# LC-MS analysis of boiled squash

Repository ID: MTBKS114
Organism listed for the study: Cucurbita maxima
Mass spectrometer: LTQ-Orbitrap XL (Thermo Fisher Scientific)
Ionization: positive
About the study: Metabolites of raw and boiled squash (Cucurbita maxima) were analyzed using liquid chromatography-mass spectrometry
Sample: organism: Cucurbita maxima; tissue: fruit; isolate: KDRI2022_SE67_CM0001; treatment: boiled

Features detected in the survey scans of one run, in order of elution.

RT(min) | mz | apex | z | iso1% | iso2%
6.65 | 174.089 | 8.4e4 | - | - | -
6.65 | 1199.942 | 5.8e4 | - | - | -
6.67 | 547.234 | 4.9e5 | 1 | 23 | -
6.67 | 746.328 | 3.4e5 | 1 | 39 | 12
6.67 | 353.155 | 3.2e5 | 1 | 11 | -
6.67 | 560.079 | 1.6e5 | - | - | -
6.67 | 345.177 | 1.6e5 | - | - | -
6.67 | 131.082 | 1.4e5 | - | - | -
6.67 | 335.145 | 1.3e5 | - | - | -
6.67 | 541.141 | 1.1e5 | - | - | -
6.67 | 712.701 | 5.8e4 | - | - | -
6.70 | 457.203 | 5.9e5 | 1 | 19 | -
6.70 | 117.055 | 3.6e5 | - | - | -
6.70 | 487.213 | 3.4e5 | - | - | -
6.70 | 599.239 | 2.3e5 | - | - | -
6.70 | 447.171 | 2.3e5 | - | - | -
6.70 | 135.065 | 1.5e5 | - | - | -
6.70 | 666.175 | 1.5e5 | - | - | -
6.70 | 272.113 | 1.5e5 | - | - | -
6.70 | 173.095 | 1.5e5 | - | - | -
6.70 | 799.319 | 1.4e5 | - | - | -
6.70 | 547.145 | 1.3e5 | 1 | 23 | -
6.70 | 302.135 | 1.2e5 | - | - | -
6.70 | 657.245 | 1.1e5 | - | - | -
6.70 | 324.059 | 1.0e5 | - | - | -
6.70 | 709.198 | 8.4e4 | - | - | -
6.70 | 609.224 | 7.9e4 | - | - | -
6.70 | 445.203 | 7.6e4 | - | - | -
6.70 | 485.197 | 7.5e4 | - | - | -
6.70 | 1008.292 | 6.7e4 | - | - | -
6.73 | 105.055 | 5.4e5 | - | - | -
6.73 | 360.186 | 4.5e5 | 1 | 13 | -
6.73 | 332.155 | 4.4e5 | - | - | -
6.73 | 323.074 | 3.7e5 | - | - | -
6.73 | 327.128 | 3.3e5 | - | - | -
6.73 | 627.234 | 2.7e5 | 1 | 19 | -
6.73 | 644.260 | 2.2e5 | - | - | -
6.73 | 190.119 | 1.3e5 | - | - | -
6.73 | 353.084 | 1.3e5 | - | - | -
6.73 | 138.047 | 1.1e5 | - | - | -
6.73 | 986.378 | 9.4e4 | - | - | -
6.73 | 465.181 | 9.3e4 | - | - | -
6.73 | 235.184 | 9.1e4 | - | - | -
6.73 | 477.181 | 8.3e4 | - | - | -
6.73 | 489.139 | 7.5e4 | - | - | -
6.73 | 365.203 | 6.2e4 | - | - | -
6.75 | 335.064 | 3.1e5 | - | - | -
6.75 | 178.071 | 2.7e5 | - | - | -
6.75 | 223.081 | 1.8e5 | - | - | -
6.75 | 258.118 | 1.5e5 | - | - | -
6.75 | 360.159 | 1.4e5 | - | - | -
6.75 | 981.473 | 1.2e5 | 2 | 111 | -
6.75 | 677.180 | 1.1e5 | - | - | -
6.75 | 370.083 | 8.6e4 | - | - | -
6.75 | 513.086 | 7.0e4 | - | - | -
6.75 | 197.102 | 6.5e4 | - | - | -
6.78 | 171.076 | 2.6e5 | - | - | -
6.78 | 593.192 | 2.3e5 | 1 | 23 | -
6.78 | 610.219 | 1.9e5 | 1 | 18 | -
6.78 | 425.176 | 1.7e5 | - | - | -
6.78 | 272.134 | 1.3e5 | - | - | -
6.78 | 237.018 | 1.2e5 | - | - | -
6.78 | 473.108 | 9.0e4 | - | - | -
6.78 | 255.107 | 8.9e4 | - | - | -
6.80 | 543.132 | 4.1e5 | - | - | -
6.80 | 306.048 | 1.9e5 | - | - | -
6.80 | 1207.440 | 1.2e5 | - | - | -
6.80 | 362.097 | 9.0e4 | 2 | 32 | -
6.80 | 311.055 | 8.9e4 | - | - | -
6.80 | 632.287 | 8.9e4 | - | - | -
6.80 | 373.134 | 7.6e4 | - | - | -
6.80 | 219.097 | 7.5e4 | - | - | -
6.80 | 604.256 | 6.9e4 | - | - | -
6.80 | 428.036 | 6.6e4 | - | - | -
6.80 | 308.134 | 5.9e4 | - | - | -
6.83 | 130.086 | 5.7e5 | - | - | -
6.83 | 1026.372 | 2.0e5 | 1 | 36 | -
6.83 | 551.237 | 1.6e5 | - | - | -
6.83 | 892.351 | 1.2e5 | - | - | -
6.83 | 134.027 | 1.1e5 | - | - | -
6.83 | 527.158 | 9.6e4 | - | - | -
6.83 | 390.160 | 9.6e4 | - | - | -
6.83 | 885.249 | 8.9e4 | - | - | -
6.83 | 160.097 | 8.7e4 | - | - | -
6.86 | 102.091 | 3.1e5 | - | - | -
6.86 | 385.092 | 1.2e5 | - | - | -
6.86 | 116.107 | 6.2e4 | - | - | -
6.89 | 367.081 | 1.7e5 | - | - | -
6.89 | 176.092 | 1.7e5 | - | - | -
6.89 | 242.087 | 1.6e5 | - | - | -
6.89 | 219.538 | 8.8e4 | - | - | -
6.89 | 1139.652 | 7.7e4 | 1 | 73 | -
6.89 | 219.026 | 6.4e4 | - | - | -
6.89 | 767.257 | 6.1e4 | - | - | -
6.89 | 251.034 | 5.8e4 | - | - | -
6.92 | 605.203 | 3.3e5 | 1 | 22 | -
6.92 | 323.145 | 3.2e5 | 1 | 12 | -
6.92 | 358.171 | 3.1e5 | 1 | 10 | -
6.92 | 126.066 | 2.4e5 | - | - | -
6.92 | 672.256 | 1.8e5 | 1 | 28 | -
6.92 | 270.118 | 1.1e5 | - | - | -
6.92 | 295.102 | 1.0e5 | - | - | -
6.92 | 351.069 | 9.8e4 | - | - | -
6.92 | 464.197 | 9.0e4 | - | - | -
6.92 | 141.959 | 8.0e4 | - | - | -
6.92 | 982.476 | 6.2e4 | - | - | -
6.94 | 158.003 | 3.8e5 | - | - | -
6.94 | 487.213 | 1.0e5 | - | - | -
6.94 | 566.175 | 7.9e4 | - | - | -
6.97 | 517.224 | 4.7e5 | 1 | 20 | -
6.97 | 147.065 | 4.6e5 | - | - | -
6.97 | 102.128 | 2.9e5 | - | - | -
6.97 | 349.208 | 2.9e5 | - | - | -
6.97 | 224.059 | 2.9e5 | 1 | 8 | -
6.97 | 580.154 | 1.7e5 | - | - | -
6.97 | 129.102 | 1.2e5 | - | - | -
6.97 | 112.076 | 1.1e5 | - | - | -
6.97 | 165.076 | 7.9e4 | - | - | -
6.97 | 846.309 | 7.5e4 | - | - | -
6.99 | 286.113 | 2.4e5 | - | - | -
6.99 | 277.103 | 2.3e5 | - | - | -
6.99 | 445.193 | 1.6e5 | - | - | -
6.99 | 281.045 | 1.4e5 | - | - | -
6.99 | 679.277 | 1.3e5 | - | - | -
6.99 | 415.102 | 1.2e5 | - | - | -
6.99 | 1008.362 | 8.8e4 | - | - | -
6.99 | 372.186 | 7.2e4 | - | - | -
7.02 | 445.113 | 4.8e5 | - | - | -
7.02 | 258.108 | 4.5e5 | - | - | -
7.02 | 233.063 | 2.8e5 | - | - | -
7.02 | 572.230 | 2.8e5 | - | - | -
7.02 | 344.155 | 2.4e5 | - | - | -
7.02 | 283.150 | 2.4e5 | - | - | -
7.02 | 490.177 | 1.6e5 | - | - | -
7.02 | 991.335 | 1.5e5 | - | - | -
7.02 | 194.048 | 1.4e5 | - | - | -
7.02 | 230.119 | 1.2e5 | - | - | -
7.02 | 175.060 | 1.1e5 | - | - | -
7.02 | 667.229 | 9.5e4 | - | - | -
7.02 | 355.123 | 8.6e4 | - | - | -
7.02 | 829.282 | 8.5e4 | - | - | -
7.02 | 470.144 | 5.7e4 | - | - | -
7.05 | 492.192 | 6.0e5 | - | - | -
7.05 | 324.165 | 2.0e5 | - | - | -
7.05 | 206.102 | 2.0e5 | - | - | -
7.05 | 178.071 | 1.3e5 | - | - | -
7.05 | 231.111 | 1.1e5 | - | - | -
7.05 | 164.038 | 1.1e5 | - | - | -
7.05 | 337.161 | 9.7e4 | - | - | -
7.05 | 174.113 | 6.7e4 | - | - | -
7.05 | 324.129 | 6.6e4 | - | - | -
7.07 | 137.081 | 5.8e5 | - | - | -
7.07 | 263.124 | 5.3e5 | - | - | -
7.07 | 226.082 | 4.8e5 | - | - | -
7.07 | 607.208 | 4.7e5 | - | - | -
7.07 | 217.118 | 4.7e5 | - | - | -
7.07 | 191.048 | 4.3e5 | - | - | -
7.07 | 592.245 | 4.1e5 | 1 | 20 | -
7.07 | 152.057 | 3.8e5 | - | - | -
7.07 | 471.208 | 3.4e5 | - | - | -
7.07 | 537.239 | 3.2e5 | - | - | -
7.07 | 220.118 | 3.1e5 | - | - | -
7.07 | 151.081 | 3.0e5 | - | - | -
7.07 | 238.103 | 3.0e5 | - | - | -
7.07 | 376.146 | 3.0e5 | - | - | -
7.07 | 251.070 | 2.9e5 | - | - | -
7.07 | 162.076 | 2.9e5 | - | - | -
7.07 | 300.129 | 2.6e5 | - | - | -
7.07 | 624.235 | 2.5e5 | - | - | -
7.07 | 123.055 | 2.5e5 | - | - | -
7.07 | 187.108 | 2.4e5 | - | - | -
7.07 | 104.107 | 2.2e5 | - | - | -
7.07 | 307.032 | 2.2e5 | - | - | -
7.07 | 418.134 | 2.2e5 | - | - | -
7.07 | 248.059 | 2.1e5 | - | - | -
7.07 | 160.097 | 1.8e5 | - | - | -
7.07 | 236.076 | 1.7e5 | - | - | -
7.07 | 333.063 | 1.7e5 | - | - | -
7.07 | 662.214 | 1.6e5 | - | - | -
7.07 | 265.092 | 1.5e5 | - | - | -
7.07 | 475.166 | 1.5e5 | - | - | -
7.07 | 249.072 | 1.4e5 | - | - | -
7.07 | 510.123 | 1.4e5 | - | - | -
7.07 | 349.067 | 1.4e5 | - | - | -
7.07 | 337.089 | 1.3e5 | - | - | -
7.07 | 324.059 | 1.3e5 | - | - | -
7.07 | 173.056 | 1.3e5 | - | - | -
7.07 | 290.134 | 1.2e5 | - | - | -
7.07 | 351.151 | 1.1e5 | - | - | -
7.07 | 340.124 | 1.1e5 | - | - | -
7.07 | 754.298 | 1.1e5 | - | - | -
7.07 | 369.044 | 9.5e4 | - | - | -
7.07 | 266.069 | 8.7e4 | - | - | -
7.07 | 119.070 | 8.5e4 | - | - | -
7.07 | 164.092 | 8.2e4 | - | - | -
7.07 | 276.119 | 8.0e4 | - | - | -
7.07 | 222.061 | 6.9e4 | - | - | -
7.07 | 133.050 | 6.3e4 | - | - | -
7.07 | 143.034 | 5.8e4 | - | - | -
7.09 | 642.260 | 5.9e5 | - | - | -
7.09 | 278.123 | 5.9e5 | 1 | 12 | -
7.09 | 275.124 | 4.1e5 | - | - | -
7.09 | 101.060 | 3.6e5 | - | - | -
7.09 | 554.208 | 3.6e5 | 1 | 28 | -
7.09 | 148.097 | 3.3e5 | - | - | -
7.09 | 389.192 | 2.9e5 | - | - | -
7.09 | 649.220 | 2.9e5 | - | - | -
7.09 | 364.065 | 2.6e5 | - | - | -
7.09 | 613.159 | 2.6e5 | - | - | -
7.09 | 303.155 | 2.5e5 | - | - | -
7.09 | 192.050 | 2.1e5 | - | - | -
7.09 | 218.066 | 2.0e5 | - | - | -
7.09 | 524.197 | 1.9e5 | - | - | -
7.09 | 224.078 | 1.8e5 | - | - | -
7.09 | 233.113 | 1.4e5 | - | - | -
7.09 | 310.150 | 1.4e5 | - | - | -
7.09 | 128.071 | 1.2e5 | - | - | -
7.09 | 328.160 | 1.1e5 | - | - | -
7.09 | 335.019 | 9.9e4 | - | - | -
7.09 | 468.146 | 7.1e4 | - | - | -
7.09 | 237.144 | 6.8e4 | - | - | -
7.12 | 398.202 | 5.9e5 | 1 | 15 | -
7.12 | 144.102 | 5.7e5 | - | - | -
7.12 | 686.250 | 3.4e5 | 1 | 19 | -
7.12 | 148.060 | 3.1e5 | - | - | -
7.12 | 349.135 | 2.0e5 | - | - | -
7.12 | 428.213 | 1.9e5 | - | - | -
7.12 | 472.202 | 1.4e5 | - | - | -
7.12 | 407.202 | 9.4e4 | - | - | -
7.12 | 245.113 | 9.0e4 | - | - | -
7.12 | 168.065 | 8.4e4 | - | - | -
7.14 | 360.141 | 7.5e4 | - | - | -
7.14 | 197.048 | 6.0e4 | - | - | -
7.17 | 280.139 | 3.1e5 | 1 | 12 | -
7.17 | 416.212 | 2.6e5 | 1 | 15 | -
7.17 | 456.171 | 1.1e5 | - | - | -
7.17 | 448.167 | 7.1e4 | - | - | -
7.19 | 386.202 | 4.8e5 | 1 | 14 | -
7.19 | 154.002 | 2.0e5 | - | - | -
7.19 | 119.083 | 1.1e5 | - | - | -
7.19 | 235.185 | 9.2e4 | - | - | -
7.19 | 179.064 | 7.6e4 | - | - | -
7.22 | 812.261 | 8.0e4 | - | - | -
7.22 | 191.116 | 7.5e4 | - | - | -
7.22 | 576.207 | 7.4e4 | 1 | 23 | -
7.22 | 606.218 | 7.0e4 | - | - | -
7.22 | 298.150 | 6.4e4 | - | - | -
7.24 | 308.081 | 2.7e5 | - | - | -
7.24 | 308.103 | 2.0e5 | - | - | -
7.24 | 235.175 | 7.8e4 | - | - | -
7.24 | 638.172 | 6.8e4 | - | - | -
7.27 | 237.018 | 6.8e4 | - | - | -
7.29 | 308.070 | 6.0e4 | - | - | -
7.32 | 650.207 | 5.1e5 | 1 | 24 | 6
7.32 | 346.047 | 3.0e5 | 1 | 10 | -
7.32 | 922.259 | 2.9e5 | 1 | 41 | 12
7.32 | 282.155 | 1.6e5 | 1 | 13 | -
7.32 | 963.957 | 1.4e5 | 2 | 85 | -
7.32 | 330.073 | 1.1e5 | - | - | -
7.32 | 275.215 | 9.4e4 | - | - | -
7.32 | 466.070 | 7.3e4 | - | - | -
7.34 | 309.089 | 4.6e5 | - | - | -
7.34 | 179.048 | 2.6e5 | - | - | -
7.34 | 308.107 | 1.6e5 | - | - | -
7.34 | 308.073 | 1.5e5 | - | - | -
7.34 | 308.076 | 1.3e5 | - | - | -
7.34 | 653.131 | 1.1e5 | 1 | 24 | -
7.34 | 916.365 | 8.8e4 | 1 | 50 | -
7.34 | 308.110 | 8.6e4 | - | - | -
7.34 | 369.005 | 6.0e4 | - | - | -
7.37 | 308.082 | 3.3e5 | - | - | -
7.37 | 600.092 | 1.2e5 | 1 | 18 | -
7.37 | 211.019 | 8.6e4 | - | - | -
7.37 | 308.118 | 5.8e4 | - | - | -
7.40 | 218.102 | 6.7e4 | - | - | -
7.50 | 189.087 | 1.7e5 | - | - | -
7.50 | 339.050 | 1.6e5 | - | - | -
7.58 | 369.011 | 8.3e4 | - | - | -
7.73 | 235.175 | 9.3e4 | - | - | -
7.76 | 102.128 | 4.2e5 | 1 | 4 | -
7.76 | 180.087 | 2.3e5 | - | - | -
7.76 | 464.373 | 5.7e4 | - | - | -
7.79 | 342.176 | 2.0e5 | - | - | -
7.79 | 100.112 | 9.1e4 | - | - | -
7.85 | 130.159 | 1.1e5 | - | - | -
7.88 | 1146.754 | 4.8e5 | - | - | -
7.88 | 176.103 | 4.3e5 | 1 | 4 | -
7.88 | 204.992 | 3.0e5 | - | - | -
7.91 | 235.186 | 9.5e4 | 1 | 22 | -
7.91 | 196.154 | 8.8e4 | - | - | -
7.91 | 812.991 | 5.8e4 | - | - | -
7.94 | 251.069 | 8.8e4 | - | - | -
8.00 | 145.050 | 4.9e5 | - | - | -
8.00 | 473.072 | 1.1e5 | - | - | -
8.02 | 102.091 | 4.1e5 | - | - | -
8.02 | 229.975 | 2.0e5 | - | - | -
8.02 | 175.090 | 1.5e5 | - | - | -
8.02 | 814.988 | 1.2e5 | - | - | -
8.02 | 294.012 | 1.1e5 | - | - | -
8.02 | 236.969 | 6.8e4 | - | - | -
8.02 | 220.020 | 6.0e4 | - | - | -
8.05 | 816.985 | 1.2e5 | 1 | 31 | 54
8.08 | 322.969 | 1.5e5 | - | - | -
8.08 | 306.997 | 7.4e4 | - | - | -
8.08 | 1119.726 | 6.6e4 | - | - | -
8.11 | 314.144 | 2.4e5 | - | - | -
8.11 | 199.180 | 1.1e5 | - | - | -
8.11 | 192.087 | 1.1e5 | - | - | -
8.11 | 178.993 | 9.4e4 | - | - | -
8.13 | 470.144 | 5.2e5 | 1 | 18 | -
8.13 | 369.187 | 2.0e5 | 1 | 14 | -
8.13 | 612.208 | 5.7e4 | - | - | -
8.16 | 256.139 | 2.1e5 | 1 | 9 | -
8.16 | 219.134 | 1.4e5 | 1 | 10 | -
8.16 | 335.019 | 7.6e4 | - | - | -
8.16 | 324.129 | 5.8e4 | - | - | -
8.19 | 256.129 | 5.8e5 | 1 | 11 | -
8.19 | 239.112 | 2.2e5 | 1 | 11 | -
8.19 | 229.155 | 1.8e5 | 1 | 10 | -
8.19 | 162.076 | 1.1e5 | - | - | -
8.19 | 279.107 | 6.7e4 | - | - | -
8.19 | 610.211 | 6.7e4 | - | - | -
8.22 | 337.160 | 1.1e5 | 1 | 16 | -
8.24 | 133.032 | 2.0e5 | - | - | -
8.27 | 274.092 | 2.5e5 | 1 | 11 | -
8.32 | 755.063 | 5.7e4 | - | - | -
8.35 | 145.050 | 4.5e5 | - | - | -
8.40 | 104.053 | 6.4e4 | - | - | -
8.43 | 202.126 | 5.6e5 | - | - | -
8.46 | 252.217 | 1.6e5 | - | - | -
8.48 | 132.004 | 9.3e4 | - | - | -
8.51 | 141.018 | 1.2e5 | - | - | -
8.51 | 541.281 | 8.9e4 | - | - | -
8.51 | 288.029 | 6.7e4 | - | - | -
8.57 | 149.953 | 6.7e4 | - | - | -
8.59 | 146.980 | 7.3e4 | - | - | -
8.62 | 144.982 | 1.7e5 | - | - | -
8.62 | 204.027 | 1.1e5 | - | - | -
8.62 | 235.185 | 1.0e5 | 1 | 16 | 8
8.62 | 235.175 | 1.0e5 | - | - | -
8.65 | 189.980 | 1.2e5 | - | - | -
8.68 | 182.985 | 1.0e5 | - | - | -
8.68 | 148.953 | 9.4e4 | - | - | -
8.68 | 251.034 | 6.7e4 | - | - | -
8.70 | 235.175 | 8.7e4 | - | - | -
8.79 | 250.050 | 6.9e4 | - | - | -
8.79 | 176.032 | 6.3e4 | - | - | -
8.82 | 753.066 | 7.9e4 | - | - | -
8.82 | 205.138 | 6.5e4 | - | - | -
8.96 | 133.032 | 1.1e5 | - | - | -
8.99 | 129.018 | 7.7e4 | - | - | -
9.07 | 212.008 | 1.3e5 | - | - | -
9.07 | 437.973 | 8.0e4 | - | - | -
9.10 | 615.035 | 7.2e4 | 1 | 24 | -
9.10 | 454.077 | 6.1e4 | - | - | -
9.13 | 238.092 | 6.0e5 | 1 | 8 | -
9.13 | 230.990 | 4.3e5 | 1 | 7 | -
9.13 | 147.029 | 1.4e5 | - | - | -
9.15 | 215.016 | 4.3e5 | 1 | 6 | -
9.15 | 438.980 | 2.6e5 | 1 | 13 | -
9.15 | 287.980 | 1.9e5 | - | - | -
9.15 | 445.975 | 1.6e5 | 1 | 42 | 43
9.15 | 308.021 | 1.3e5 | - | - | -
9.15 | 601.046 | 1.1e5 | - | - | -
9.15 | 236.998 | 8.1e4 | - | - | -
9.15 | 299.954 | 5.9e4 | - | - | -
9.23 | 262.998 | 4.7e5 | 1 | 8 | -
9.23 | 256.081 | 4.4e5 | 1 | 11 | -
9.23 | 346.055 | 2.1e5 | 1 | 12 | -
9.23 | 235.166 | 6.9e4 | - | - | -
9.26 | 116.071 | 3.1e5 | 1 | 4 | -
9.31 | 124.039 | 6.2e4 | - | - | -
9.31 | 378.060 | 5.9e4 | - | - | -
9.34 | 206.102 | 1.2e5 | - | - | -
9.34 | 397.056 | 8.6e4 | 1 | 15 | -
9.34 | 188.092 | 8.5e4 | - | - | -
9.37 | 309.022 | 6.8e4 | - | - | -
9.50 | 540.612 | 2.2e5 | 3 | 94 | -
9.53 | 145.050 | 3.7e5 | - | - | -
9.53 | 137.132 | 8.3e4 | - | - | -
9.56 | 816.985 | 1.1e5 | 1 | 33 | 52
9.56 | 814.988 | 1.1e5 | - | - | -
9.59 | 235.175 | 7.6e4 | - | - | -
9.62 | 235.175 | 9.8e4 | - | - | -
9.64 | 178.035 | 5.9e4 | - | - | -
9.67 | 150.077 | 2.5e5 | 1 | 6 | -
9.76 | 1147.758 | 3.4e5 | - | - | -
9.76 | 149.953 | 6.5e4 | - | - | -
9.79 | 204.027 | 1.2e5 | - | - | -
9.79 | 176.032 | 5.8e4 | - | - | -
9.82 | 146.117 | 2.0e5 | 1 | 20 | -
9.82 | 141.959 | 1.5e5 | - | - | -
9.82 | 189.123 | 1.4e5 | - | - | -
9.85 | 551.351 | 9.6e4 | - | - | -
9.88 | 302.134 | 1.4e5 | - | - | -
9.88 | 280.139 | 7.3e4 | - | - | -
9.91 | 146.092 | 6.0e5 | - | - | -
9.91 | 133.031 | 1.1e5 | - | - | -
9.94 | 269.123 | 5.5e5 | 1 | 7 | -
9.94 | 646.176 | 4.8e5 | - | - | -
